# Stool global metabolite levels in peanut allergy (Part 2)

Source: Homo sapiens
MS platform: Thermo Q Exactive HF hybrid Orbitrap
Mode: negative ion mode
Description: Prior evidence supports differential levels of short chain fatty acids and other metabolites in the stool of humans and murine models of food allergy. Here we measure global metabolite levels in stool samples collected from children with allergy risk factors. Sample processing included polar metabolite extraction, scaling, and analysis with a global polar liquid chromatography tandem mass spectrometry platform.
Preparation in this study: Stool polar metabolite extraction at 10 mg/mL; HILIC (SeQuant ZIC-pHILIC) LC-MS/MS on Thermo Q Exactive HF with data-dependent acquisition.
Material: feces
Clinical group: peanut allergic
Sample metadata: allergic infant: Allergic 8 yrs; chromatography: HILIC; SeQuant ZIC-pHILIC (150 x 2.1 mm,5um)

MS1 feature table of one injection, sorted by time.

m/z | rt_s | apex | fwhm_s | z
337.0630 | 706 | 6.2e4 | 17 | -
98.9658 | 706 | 5.2e4 | 13 | -
300.0726 | 706 | 4.7e4 | 8 | -
146.4318 | 706 | 4.7e4 | 6 | -
145.6598 | 706 | 4.7e4 | 8 | -
319.0436 | 706 | 4.5e4 | 9 | -
198.0403 | 707 | 1.6e5 | 14 | -
287.0772 | 707 | 1.5e5 | 24 | -
233.0663 | 707 | 1.4e5 | 91 | -
143.1071 | 707 | 1.4e5 | 39 | 1
111.0059 | 707 | 1.2e5 | 18 | -
202.0030 | 707 | 1.1e5 | 17 | -
96.9763 | 707 | 8.7e4 | 20 | -
246.0617 | 707 | 8.3e4 | 44 | -
303.0722 | 707 | 6.8e4 | 24 | -
318.0942 | 707 | 6.7e4 | 11 | -
171.1385 | 707 | 5.4e4 | 40 | -
424.0941 | 707 | 5.0e4 | 10 | -
171.0404 | 707 | 4.9e4 | 7 | -
205.0713 | 709 | 2.0e5 | 31 | -
157.1228 | 709 | 1.7e5 | 68 | -
224.0229 | 709 | 1.7e5 | 14 | -
274.0568 | 709 | 9.5e4 | 18 | -
193.0172 | 709 | 7.3e4 | 24 | -
222.0438 | 709 | 7.1e4 | 20 | -
321.0825 | 709 | 5.5e4 | 14 | -
171.0291 | 709 | 5.1e4 | 14 | -
129.0185 | 709 | 5.0e4 | 7 | -
303.1196 | 709 | 4.9e4 | 15 | -
123.9012 | 709 | 4.8e4 | 7 | -
149.0596 | 709 | 4.4e4 | 8 | -
122.0239 | 709 | 4.1e4 | 28 | -
101.0598 | 710 | 1.8e5 | 16 | -
182.0453 | 710 | 1.6e5 | 15 | -
145.6269 | 710 | 1.1e5 | 11 | -
186.0257 | 710 | 7.2e4 | 10 | -
213.0400 | 710 | 6.0e4 | 22 | -
96.9752 | 710 | 5.7e4 | 36 | -
375.1046 | 710 | 5.2e4 | 14 | -
272.0891 | 710 | 4.1e4 | 14 | -
279.0721 | 710 | 4.1e4 | 11 | -
159.0293 | 712 | 1.4e5 | 20 | -
249.0978 | 712 | 9.3e4 | 24 | -
243.0619 | 712 | 4.9e4 | 17 | -
498.1468 | 712 | 4.6e4 | 5 | -
269.0669 | 712 | 4.6e4 | 13 | -
98.0236 | 712 | 4.5e4 | 30 | -
103.9981 | 713 | 6.2e4 | 27 | -
283.2642 | 713 | 5.9e4 | 39 | -
114.9354 | 713 | 4.3e4 | 34 | -
135.0444 | 713 | 4.1e4 | 8 | -
181.0137 | 714 | 1.6e5 | 15 | -
142.0503 | 714 | 1.6e5 | 15 | -
228.0509 | 714 | 1.1e5 | 43 | -
174.0825 | 714 | 7.2e4 | 10 | -
516.1574 | 714 | 5.2e4 | 23 | -
299.0981 | 714 | 5.0e4 | 8 | -
115.0755 | 715 | 1.2e5 | 11 | -
121.0287 | 715 | 1.0e5 | 11 | -
71.0127 | 715 | 7.9e4 | 27 | -
119.0341 | 715 | 6.9e4 | 5 | -
210.0404 | 715 | 6.7e4 | 15 | -
129.0914 | 715 | 4.7e4 | 12 | -
96.9687 | 717 | 1.5e5 | 63 | -
245.0665 | 717 | 1.2e5 | 18 | -
131.0067 | 717 | 1.1e5 | 15 | -
266.0879 | 717 | 9.5e4 | 14 | -
173.0450 | 717 | 9.0e4 | 15 | -
290.0882 | 717 | 7.7e4 | 25 | -
301.0655 | 717 | 6.0e4 | 14 | -
125.0236 | 717 | 4.7e4 | 10 | -
93.0335 | 718 | 1.9e5 | 28 | -
132.0015 | 718 | 1.3e5 | 7 | -
160.0610 | 718 | 1.2e5 | 18 | -
146.9965 | 718 | 1.0e5 | 7 | -
131.0608 | 718 | 7.7e4 | 10 | -
528.1575 | 718 | 7.7e4 | 15 | 1
231.0620 | 718 | 4.4e4 | 29 | -
165.0187 | 718 | 4.0e4 | 11 | -
154.0116 | 720 | 2.1e5 | 13 | -
189.0399 | 720 | 1.6e5 | 20 | -
218.0125 | 720 | 1.2e5 | 14 | -
444.1357 | 720 | 1.0e5 | 15 | -
115.0392 | 720 | 7.8e4 | 32 | -
154.0616 | 720 | 5.1e4 | 21 | -
287.0499 | 720 | 4.1e4 | 11 | -
103.0388 | 721 | 7.4e4 | 15 | -
308.0988 | 721 | 6.7e4 | 20 | -
203.0192 | 721 | 6.5e4 | 14 | -
148.0444 | 721 | 4.9e4 | 8 | -
115.0028 | 721 | 4.7e4 | 7 | -
185.0453 | 721 | 4.7e4 | 24 | -
105.9350 | 721 | 4.1e4 | 27 | -
142.0504 | 722 | 9.5e4 | 10 | -
91.0390 | 722 | 6.1e4 | 20 | -
144.9749 | 724 | 3.1e5 | 40 | -
203.0016 | 724 | 2.4e5 | 15 | -
264.0726 | 724 | 2.4e5 | 16 | -
253.1193 | 724 | 1.8e5 | 19 | 1
132.0565 | 724 | 1.7e5 | 13 | -
244.0461 | 724 | 1.4e5 | 13 | -
147.0611 | 724 | 1.4e5 | 13 | -
271.0460 | 724 | 1.3e5 | 15 | -
225.0514 | 724 | 9.4e4 | 13 | -
149.0335 | 724 | 6.8e4 | 10 | -
228.1714 | 724 | 5.8e4 | 21 | -
259.0458 | 724 | 5.7e4 | 21 | -
236.0774 | 724 | 5.5e4 | 21 | -
299.0883 | 724 | 5.3e4 | 15 | -
163.0243 | 724 | 5.3e4 | 11 | -
479.1573 | 724 | 4.5e4 | 13 | -
92.0205 | 724 | 4.2e4 | 49 | -
239.0671 | 725 | 1.4e5 | 11 | -
115.0757 | 725 | 1.1e5 | 11 | -
168.0297 | 725 | 5.1e4 | 16 | -
134.9604 | 725 | 4.5e4 | 22 | -
90.9850 | 727 | 7.5e4 | 9 | -
125.0237 | 727 | 6.0e4 | 7 | -
117.0549 | 727 | 4.9e4 | 13 | -
101.0597 | 728 | 2.0e5 | 29 | -
239.0558 | 728 | 1.5e5 | 13 | 1
214.0481 | 728 | 1.1e5 | 15 | -
90.9848 | 728 | 7.9e4 | 13 | -
115.0394 | 728 | 6.8e4 | 9 | -
259.1187 | 728 | 6.2e4 | 15 | -
160.0611 | 728 | 6.0e4 | 6 | -
228.0514 | 728 | 5.8e4 | 20 | -
171.1386 | 728 | 5.0e4 | 19 | -
96.9764 | 728 | 4.7e4 | 9 | -
404.1044 | 730 | 3.1e5 | 14 | 1
96.9688 | 730 | 1.8e5 | 29 | -
188.9858 | 730 | 1.2e5 | 14 | -
374.0937 | 730 | 1.1e5 | 11 | -
248.0233 | 730 | 9.1e4 | 17 | -
247.0457 | 730 | 9.0e4 | 18 | -
91.0389 | 730 | 5.8e4 | 17 | -
159.0295 | 730 | 5.0e4 | 10 | -
141.0187 | 730 | 4.2e4 | 14 | -
113.0235 | 731 | 2.6e5 | 18 | -
108.0414 | 731 | 9.4e4 | 14 | -
446.1516 | 731 | 6.8e4 | 10 | -
243.0179 | 731 | 6.2e4 | 17 | -
161.0076 | 731 | 4.2e4 | 21 | -
119.0233 | 733 | 7.6e4 | 6 | -
222.0769 | 733 | 7.3e4 | 15 | -
119.0341 | 733 | 7.2e4 | 23 | -
112.0394 | 733 | 5.5e4 | 15 | -
94.9631 | 733 | 4.7e4 | 15 | -
117.0404 | 734 | 1.8e5 | 7 | -
97.0286 | 734 | 4.7e4 | 27 | -
180.0588 | 734 | 4.4e4 | 21 | -
223.0607 | 736 | 1.9e5 | 14 | 1
247.0934 | 736 | 1.7e5 | 18 | -
260.0233 | 736 | 1.1e5 | 15 | -
175.0848 | 736 | 6.8e4 | 16 | -
125.0235 | 736 | 6.1e4 | 23 | -
121.0285 | 737 | 1.3e5 | 22 | -
214.0353 | 737 | 7.2e4 | 25 | -
369.1038 | 737 | 6.8e4 | 15 | -
304.0675 | 737 | 5.9e4 | 11 | -
266.0668 | 737 | 5.0e4 | 11 | -
118.0501 | 737 | 4.3e4 | 27 | -
143.0342 | 738 | 1.8e5 | 14 | -
349.1835 | 738 | 1.0e5 | 9 | -
162.0767 | 738 | 9.2e4 | 14 | -
129.0549 | 738 | 8.6e4 | 17 | -
486.1939 | 738 | 5.9e4 | 10 | -
516.2044 | 740 | 2.7e5 | 15 | 1
196.0698 | 740 | 2.1e5 | 13 | -
87.0077 | 740 | 1.2e5 | 31 | -
176.0560 | 740 | 5.9e4 | 11 | -
258.0703 | 740 | 5.5e4 | 8 | -
329.0652 | 740 | 5.3e4 | 5 | -
172.9761 | 740 | 5.0e4 | 13 | -
459.1356 | 741 | 2.4e5 | 14 | 1
117.3193 | 741 | 2.4e5 | 7 | -
115.0756 | 741 | 1.9e5 | 257 | -
116.9724 | 741 | 1.3e5 | 8 | -
379.1718 | 741 | 1.0e5 | 9 | -
147.4531 | 741 | 9.4e4 | 5 | -
146.6068 | 741 | 9.0e4 | 5 | -
104.0344 | 741 | 8.5e4 | 4 | -
257.1254 | 741 | 6.3e4 | 20 | -
135.0443 | 741 | 6.1e4 | 9 | -
77.9428 | 741 | 4.9e4 | 7 | -
107.8818 | 741 | 4.7e4 | 10 | -
116.7185 | 742 | 2.1e5 | 9 | -
90.0267 | 742 | 8.4e4 | 11 | -
116.7421 | 742 | 8.0e4 | 8 | -
246.1454 | 742 | 6.3e4 | 5 | -
96.9765 | 742 | 5.8e4 | 8 | -
103.0391 | 744 | 1.9e5 | 16 | -
295.0666 | 744 | 1.5e5 | 10 | -
490.1496 | 744 | 1.5e5 | 17 | 1
303.0529 | 744 | 1.3e5 | 10 | -
114.0551 | 744 | 1.0e5 | 26 | -
102.0551 | 744 | 9.3e4 | 10 | -
117.2955 | 744 | 7.7e4 | 6 | -
363.0907 | 744 | 7.4e4 | 35 | -
86.3646 | 744 | 7.0e4 | 6 | -
107.8802 | 744 | 6.8e4 | 8 | -
201.0012 | 744 | 6.6e4 | 5 | -
77.9447 | 744 | 6.6e4 | 8 | -
387.1143 | 744 | 6.4e4 | 23 | -
121.7869 | 744 | 6.0e4 | 9 | -
159.0699 | 744 | 5.3e4 | 12 | -
184.4827 | 744 | 4.4e4 | 12 | -
139.0005 | 745 | 2.9e5 | 12 | -
132.0852 | 745 | 5.1e4 | 15 | -
223.0279 | 746 | 1.9e5 | 14 | -
85.0282 | 746 | 1.0e5 | 19 | -
107.8777 | 746 | 4.4e4 | 13 | -
110.9844 | 747 | 1.6e5 | 28 | -
111.0191 | 747 | 1.1e5 | 41 | -
169.0111 | 747 | 1.0e5 | 14 | -
166.0536 | 747 | 9.8e4 | 36 | -
123.9011 | 747 | 5.9e4 | 15 | -
291.1194 | 747 | 4.8e4 | 10 | -
335.1459 | 748 | 1.7e5 | 18 | -
281.0878 | 748 | 1.2e5 | 25 | -
233.0776 | 748 | 1.2e5 | 36 | -
323.0981 | 748 | 9.6e4 | 15 | -
171.1384 | 748 | 6.9e4 | 15 | -
74.9897 | 748 | 6.4e4 | 8 | -
147.0475 | 748 | 5.6e4 | 11 | -
100.0111 | 748 | 5.4e4 | 11 | -
97.0282 | 748 | 4.7e4 | 24 | -
117.3194 | 750 | 1.3e5 | 5 | -
358.1619 | 750 | 8.1e4 | 12 | -
130.0220 | 750 | 7.5e4 | 5 | -
164.0712 | 750 | 6.9e4 | 10 | -
94.9627 | 750 | 6.1e4 | 18 | -
91.0390 | 750 | 5.8e4 | 23 | -
176.0711 | 750 | 5.6e4 | 10 | -
161.0082 | 750 | 5.0e4 | 10 | -
113.0236 | 751 | 1.4e5 | 9 | -
166.0536 | 751 | 8.7e4 | 13 | -
96.9764 | 751 | 6.5e4 | 6 | -
230.0125 | 751 | 6.0e4 | 14 | -
119.0343 | 751 | 5.7e4 | 18 | -
124.0395 | 751 | 5.0e4 | 20 | -
165.0188 | 751 | 4.4e4 | 10 | -
305.1355 | 751 | 4.2e4 | 17 | -
93.0004 | 751 | 4.2e4 | 30 | -
263.0771 | 753 | 1.8e5 | 39 | -
114.0553 | 753 | 1.0e5 | 60 | -
89.0084 | 753 | 5.7e4 | 12 | -
134.9604 | 753 | 5.3e4 | 14 | -
102.0553 | 753 | 4.9e4 | 9 | -
143.0344 | 754 | 1.6e5 | 22 | -
216.1351 | 754 | 1.1e5 | 14 | 1
157.0136 | 754 | 9.2e4 | 14 | -
683.2252 | 754 | 7.8e4 | 14 | -
131.0707 | 754 | 6.4e4 | 14 | -
129.0550 | 754 | 6.2e4 | 13 | -
201.0398 | 754 | 4.1e4 | 8 | -
111.0191 | 755 | 1.2e5 | 158 | -
87.0077 | 755 | 9.9e4 | 37 | -
433.1828 | 755 | 6.9e4 | 17 | -
216.0510 | 755 | 4.8e4 | 14 | -
125.0237 | 755 | 4.3e4 | 7 | -
121.0287 | 756 | 1.2e5 | 21 | -
203.0669 | 756 | 1.0e5 | 23 | -
71.0127 | 756 | 7.7e4 | 19 | -
274.1046 | 756 | 6.7e4 | 14 | -
115.0393 | 756 | 5.5e4 | 37 | -
215.0557 | 756 | 4.3e4 | 14 | -
221.9718 | 758 | 1.9e5 | 17 | 1
207.0508 | 758 | 6.3e4 | 15 | -
305.0878 | 758 | 6.1e4 | 16 | -
173.0087 | 759 | 2.4e5 | 13 | 1
419.1308 | 759 | 1.7e5 | 15 | 1
113.0235 | 759 | 9.5e4 | 22 | -
74.9925 | 759 | 6.9e4 | 11 | -
82.5025 | 759 | 6.9e4 | 11 | -
218.0124 | 759 | 5.5e4 | 13 | -
487.1301 | 759 | 5.3e4 | 13 | -
132.0658 | 759 | 4.8e4 | 12 | -
96.9765 | 759 | 4.1e4 | 14 | -
313.1405 | 760 | 2.9e5 | 14 | 1
123.0274 | 760 | 5.0e4 | 6 | -
92.0207 | 760 | 4.0e4 | 33 | -
95.9792 | 761 | 6.5e4 | 23 | -
103.0392 | 761 | 5.3e4 | 8 | -
182.0091 | 761 | 5.0e4 | 13 | -
314.0883 | 763 | 7.0e4 | 14 | 1
240.0510 | 763 | 5.8e4 | 12 | -
89.0384 | 763 | 5.3e4 | 14 | -
263.1148 | 763 | 4.4e4 | 16 | -
128.0347 | 763 | 4.3e4 | 25 | -
163.0243 | 764 | 2.9e5 | 12 | 1
210.0074 | 765 | 4.9e4 | 13 | -
132.0662 | 765 | 4.2e4 | 8 | -
144.9816 | 766 | 6.3e4 | 11 | -
116.0168 | 768 | 1.3e5 | 12 | -
128.0169 | 768 | 5.9e4 | 12 | -
134.9605 | 768 | 4.8e4 | 18 | -
405.1152 | 769 | 7.7e4 | 16 | 1
161.0087 | 769 | 5.9e4 | 15 | -
89.0389 | 769 | 4.3e4 | 8 | -
259.0457 | 769 | 4.1e4 | 25 | -
178.0716 | 770 | 1.0e5 | 13 | -
230.0303 | 770 | 7.5e4 | 15 | -
259.0128 | 770 | 5.1e4 | 21 | -
340.1247 | 770 | 5.0e4 | 17 | -
91.0390 | 770 | 4.4e4 | 13 | -
251.1037 | 772 | 4.9e4 | 12 | -
179.0015 | 773 | 2.0e5 | 11 | 1
103.0212 | 774 | 6.4e4 | 8 | -
95.9792 | 774 | 5.8e4 | 17 | -
129.0551 | 774 | 5.3e4 | 16 | -
91.0388 | 774 | 4.5e4 | 22 | -
194.0579 | 776 | 1.7e5 | 19 | 2
247.0305 | 776 | 1.1e5 | 14 | -
74.9926 | 779 | 7.5e4 | 23 | -
102.9842 | 779 | 5.3e4 | 10 | -
103.0215 | 780 | 5.8e4 | 9 | -
143.0344 | 780 | 5.1e4 | 25 | -
110.9845 | 783 | 6.9e4 | 36 | -
219.0619 | 783 | 4.3e4 | 15 | -
133.0408 | 784 | 1.5e5 | 5 | -
113.0236 | 784 | 7.6e4 | 32 | -
131.0344 | 785 | 8.8e4 | 19 | -
187.0243 | 785 | 5.9e4 | 12 | -
146.0452 | 785 | 5.7e4 | 15 | -
307.1510 | 787 | 1.3e5 | 14 | 1
247.0457 | 787 | 6.4e4 | 20 | 1
129.0549 | 787 | 4.8e4 | 12 | -
132.9850 | 788 | 2.2e5 | 9 | -
163.0243 | 788 | 2.1e5 | 19 | 1
202.1192 | 788 | 5.6e4 | 14 | -
190.0350 | 789 | 5.8e4 | 14 | -
98.0238 | 789 | 5.1e4 | 18 | -
166.9565 | 791 | 6.6e4 | 12 | -
102.0551 | 792 | 4.0e4 | 20 | -
143.1071 | 793 | 1.3e5 | 112 | -
235.0457 | 793 | 1.2e5 | 19 | 1
71.0127 | 793 | 5.4e4 | 26 | -
129.0550 | 793 | 5.1e4 | 8 | -
91.0389 | 793 | 4.5e4 | 14 | -
188.9386 | 793 | 4.1e4 | 46 | -
89.0085 | 794 | 5.3e4 | 7 | -
166.0142 | 794 | 4.3e4 | 14 | -
123.9014 | 796 | 4.3e4 | 27 | -
89.0387 | 797 | 5.9e4 | 22 | -
143.0344 | 797 | 4.8e4 | 15 | -
165.0188 | 798 | 6.6e4 | 15 | -
129.0550 | 799 | 4.5e4 | 6 | -
134.9604 | 799 | 4.3e4 | 44 | -
325.0716 | 801 | 9.0e4 | 20 | 1
103.0029 | 801 | 6.0e4 | 6 | -
113.0236 | 801 | 5.6e4 | 29 | -
122.9669 | 801 | 5.1e4 | 50 | -
166.9569 | 802 | 7.9e4 | 60 | -
146.0451 | 803 | 4.8e4 | 14 | -
95.9792 | 804 | 5.0e4 | 9 | -
114.0553 | 806 | 6.3e4 | 16 | -
89.0383 | 806 | 5.3e4 | 13 | -
129.0550 | 806 | 4.9e4 | 20 | -
203.0668 | 808 | 1.3e5 | 12 | 1
179.0556 | 810 | 2.7e5 | 14 | 1
121.0287 | 810 | 1.1e5 | 64 | -
217.0352 | 810 | 7.6e4 | 16 | 1
171.1385 | 810 | 4.1e4 | 13 | -
182.0125 | 810 | 4.1e4 | 15 | -
217.1191 | 811 | 1.7e5 | 14 | 1
152.9511 | 812 | 9.1e4 | 9 | -
114.0552 | 812 | 5.4e4 | 13 | -
267.1074 | 812 | 4.1e4 | 14 | -
300.0724 | 815 | 2.9e5 | 13 | 1
191.0193 | 815 | 1.9e5 | 13 | 1
274.1410 | 815 | 8.9e4 | 15 | 1
185.0084 | 815 | 4.5e4 | 15 | -
153.9853 | 815 | 4.3e4 | 8 | -
174.9678 | 816 | 7.6e4 | 10 | -
131.0343 | 816 | 5.8e4 | 30 | -
93.0003 | 816 | 4.9e4 | 34 | -
143.0343 | 816 | 4.1e4 | 15 | -
182.9964 | 817 | 2.3e5 | 12 | 1
295.0670 | 818 | 1.4e5 | 12 | 1
491.2360 | 818 | 9.5e4 | 20 | 1
91.0389 | 818 | 7.1e4 | 28 | -
89.0387 | 820 | 5.4e4 | 10 | -
469.2039 | 820 | 4.8e4 | 45 | -
270.0732 | 820 | 4.7e4 | 11 | -
230.0303 | 821 | 1.3e5 | 14 | 1
131.0708 | 821 | 4.7e4 | 51 | -
134.9605 | 823 | 4.3e4 | 42 | -
78.9580 | 825 | 8.6e4 | 101 | -
166.0538 | 825 | 7.9e4 | 105 | -
91.0389 | 825 | 5.5e4 | 26 | -
189.0511 | 825 | 5.3e4 | 14 | 1
114.0552 | 825 | 5.1e4 | 15 | -
307.1511 | 825 | 4.8e4 | 52 | -
225.0515 | 827 | 5.1e4 | 14 | -
89.0079 | 827 | 4.5e4 | 6 | -
89.0382 | 827 | 4.1e4 | 6 | -
317.1466 | 828 | 2.0e5 | 14 | 1
89.0084 | 829 | 5.5e4 | 25 | -
129.0551 | 829 | 4.9e4 | 25 | -
